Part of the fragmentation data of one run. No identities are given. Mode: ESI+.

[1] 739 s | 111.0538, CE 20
strong (>30%): 82.052 83.060 111.056

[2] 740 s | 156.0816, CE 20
strong (>30%): 110.071
medium (5-30%): 82.052 83.060 93.045 95.060 111.076
weak (<5%): 98.975

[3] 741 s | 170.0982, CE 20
strong (>30%): 96.068 109.076 124.087
medium (5-30%): 68.049 83.060 95.060 97.076 125.071 125.091 126.102

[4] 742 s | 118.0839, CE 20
strong (>30%): 118.087

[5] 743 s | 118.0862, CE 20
strong (>30%): 118.087

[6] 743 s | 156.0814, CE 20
strong (>30%): 110.072
medium (5-30%): 82.053 83.060 93.044 95.061 111.075
weak (<5%): 111.056

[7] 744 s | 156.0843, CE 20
strong (>30%): 110.072
medium (5-30%): 82.053 83.060 93.044 95.060 111.056 111.075
weak (<5%): 98.975

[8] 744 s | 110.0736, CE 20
strong (>30%): 82.053

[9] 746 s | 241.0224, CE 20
strong (>30%): 74.024 120.011 122.028 124.087 151.984

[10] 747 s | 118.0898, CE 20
strong (>30%): 118.087

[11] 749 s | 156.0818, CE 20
strong (>30%): 110.072
medium (5-30%): 82.052 83.060 93.045 95.060 111.075
weak (<5%): 81.045

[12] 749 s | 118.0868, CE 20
strong (>30%): 118.087

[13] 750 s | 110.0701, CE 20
strong (>30%): 82.052

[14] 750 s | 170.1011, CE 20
strong (>30%): 96.068 109.076 124.088
medium (5-30%): 68.049 83.060 95.060 97.075 125.070 125.089 126.103

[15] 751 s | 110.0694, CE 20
strong (>30%): 82.053

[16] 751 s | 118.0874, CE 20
strong (>30%): 118.087

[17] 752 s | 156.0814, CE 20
strong (>30%): 110.072
medium (5-30%): 82.052 83.061 93.045 95.060 111.075 156.078
weak (<5%): 98.975

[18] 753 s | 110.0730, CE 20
strong (>30%): 82.052

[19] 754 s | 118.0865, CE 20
strong (>30%): 118.086

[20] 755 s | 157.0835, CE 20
strong (>30%): 110.071
medium (5-30%): 82.052 83.060 93.045 95.060

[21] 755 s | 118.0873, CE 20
strong (>30%): 118.087

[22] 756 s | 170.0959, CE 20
strong (>30%): 95.060 96.068 109.076 124.087 170.093
medium (5-30%): 68.049 81.045 83.061 97.076 125.071 126.103

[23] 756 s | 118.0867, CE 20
strong (>30%): 118.086

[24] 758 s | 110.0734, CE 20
strong (>30%): 82.052 83.060

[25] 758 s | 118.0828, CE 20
strong (>30%): 118.087

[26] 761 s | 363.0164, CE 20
strong (>30%): 133.028

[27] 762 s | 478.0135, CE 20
strong (>30%): 133.027 248.020

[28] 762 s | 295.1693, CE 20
strong (>30%): 295.168

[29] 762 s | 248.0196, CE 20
strong (>30%): 116.002 133.028 246.205

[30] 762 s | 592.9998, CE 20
strong (>30%): 133.028 248.020 363.015
medium (5-30%): 230.995 478.006 593.004

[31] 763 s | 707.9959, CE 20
strong (>30%): 133.028 248.021 363.015 478.010
medium (5-30%): 230.995 365.012 535.512 593.010

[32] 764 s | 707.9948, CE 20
strong (>30%): 133.028 248.020 363.013 478.009
medium (5-30%): 230.995 479.009 480.013 593.007

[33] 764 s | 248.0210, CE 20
strong (>30%): 116.001 133.029 246.207

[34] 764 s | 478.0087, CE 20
strong (>30%): 133.029 248.021

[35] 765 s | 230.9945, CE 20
strong (>30%): 89.038 185.082

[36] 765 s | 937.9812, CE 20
strong (>30%): 478.006 593.005 707.996
medium (5-30%): 535.514 594.003 595.003 709.996

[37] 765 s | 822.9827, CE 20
strong (>30%): 133.028 248.021 363.017 478.010 593.006

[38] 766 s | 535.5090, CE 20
strong (>30%): 133.029 248.021

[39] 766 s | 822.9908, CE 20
strong (>30%): 248.020 363.015 478.011 593.007

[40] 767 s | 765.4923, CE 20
strong (>30%): 133.028 535.512 593.003

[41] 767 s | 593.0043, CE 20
strong (>30%): 133.028 248.021 363.016
medium (5-30%): 230.995 250.019 478.012

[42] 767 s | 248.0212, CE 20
strong (>30%): 116.002 133.028 246.206
medium (5-30%): 88.076

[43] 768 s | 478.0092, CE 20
strong (>30%): 133.028 248.022

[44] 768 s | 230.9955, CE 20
strong (>30%): 89.038 185.082

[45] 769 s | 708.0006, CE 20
strong (>30%): 133.029 248.021 363.016 478.009 593.003

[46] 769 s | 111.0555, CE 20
strong (>30%): 82.053 111.055

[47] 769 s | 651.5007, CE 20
strong (>30%): 133.027 248.023 363.018 478.018

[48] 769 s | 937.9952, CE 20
strong (>30%): 478.009 593.005 707.997
medium (5-30%): 575.980 595.004

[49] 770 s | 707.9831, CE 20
strong (>30%): 133.028 248.019 363.017 478.011 593.005

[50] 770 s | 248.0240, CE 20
strong (>30%): 116.002 133.029 246.206
medium (5-30%): 88.076

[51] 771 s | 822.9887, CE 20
strong (>30%): 248.021 592.999

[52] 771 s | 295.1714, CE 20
strong (>30%): 295.169

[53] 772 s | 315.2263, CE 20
strong (>30%): 315.230
medium (5-30%): 81.069 93.070 107.086 135.117 193.122 299.199 313.216

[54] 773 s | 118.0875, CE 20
strong (>30%): 118.086

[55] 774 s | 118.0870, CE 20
strong (>30%): 118.088

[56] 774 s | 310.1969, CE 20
strong (>30%): 295.169
medium (5-30%): 97.029 130.050 273.109 291.120 296.172
weak (<5%): 208.062 297.179

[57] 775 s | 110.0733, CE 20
strong (>30%): 82.053

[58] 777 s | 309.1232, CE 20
strong (>30%): 273.108 295.170
medium (5-30%): 97.029 130.050 225.088 291.118 296.171

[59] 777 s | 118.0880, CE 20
strong (>30%): 118.086

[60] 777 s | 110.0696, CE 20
strong (>30%): 82.052 83.059

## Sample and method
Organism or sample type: Homo sapiens
Mass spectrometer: Bruker Impact II QqTOF
Sample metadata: method: HILIC; SeQuant ZIC-pHILIC Column; Bruker Impact II QqTOF; material: serum; clinical group: decompensated NAFLD-related cirrhosis; chromatography: HILIC; SeQuant ZIC-pHILIC Column
Title: Cirrhosis-related metabolomics study
Accession: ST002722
